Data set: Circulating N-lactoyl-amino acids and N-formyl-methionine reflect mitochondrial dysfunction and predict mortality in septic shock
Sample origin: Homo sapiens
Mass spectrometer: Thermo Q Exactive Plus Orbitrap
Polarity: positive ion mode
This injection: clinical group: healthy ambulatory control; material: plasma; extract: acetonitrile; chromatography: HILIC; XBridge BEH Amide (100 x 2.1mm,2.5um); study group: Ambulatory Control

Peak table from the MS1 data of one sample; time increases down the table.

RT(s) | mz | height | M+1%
255 | 82.945 | 1.1e5 | -
255 | 250.038 | 1.0e5 | -
255 | 131.277 | 1.0e5 | -
255 | 154.084 | 9.1e4 | -
255 | 188.092 | 9.0e4 | -
255 | 291.983 | 8.4e4 | -
255 | 289.070 | 8.3e4 | -
255 | 236.021 | 7.7e4 | -
255 | 153.090 | 7.6e4 | -
255 | 343.093 | 7.3e4 | -
255 | 387.100 | 6.3e4 | -
255 | 293.980 | 5.2e4 | -
255 | 421.085 | 4.6e4 | -
255 | 82.053 | 4.2e4 | -
255 | 210.079 | 3.5e4 | -
255 | 122.097 | 3.1e4 | -
255 | 168.096 | 3.1e4 | -
255 | 324.158 | 3.1e4 | -
255 | 399.347 | 2.8e4 | -
256 | 273.048 | 4.6e5 | -
256 | 181.046 | 2.3e5 | -
256 | 217.068 | 8.6e4 | -
256 | 192.040 | 8.4e4 | -
256 | 173.092 | 6.2e4 | -
256 | 214.090 | 4.6e4 | -
256 | 495.237 | 2.8e4 | -
258 | 176.029 | 4.6e5 | -
258 | 616.369 | 1.6e5 | 35
258 | 90.055 | 1.1e5 | -
258 | 137.082 | 7.1e4 | -
258 | 103.050 | 6.6e4 | -
258 | 97.076 | 6.2e4 | -
258 | 286.114 | 5.0e4 | -
258 | 224.064 | 4.6e4 | -
258 | 591.754 | 4.1e4 | -
258 | 288.180 | 4.0e4 | -
258 | 180.102 | 3.7e4 | -
258 | 355.093 | 3.0e4 | -
259 | 94.065 | 8.6e5 | 6
259 | 283.033 | 4.3e5 | 9
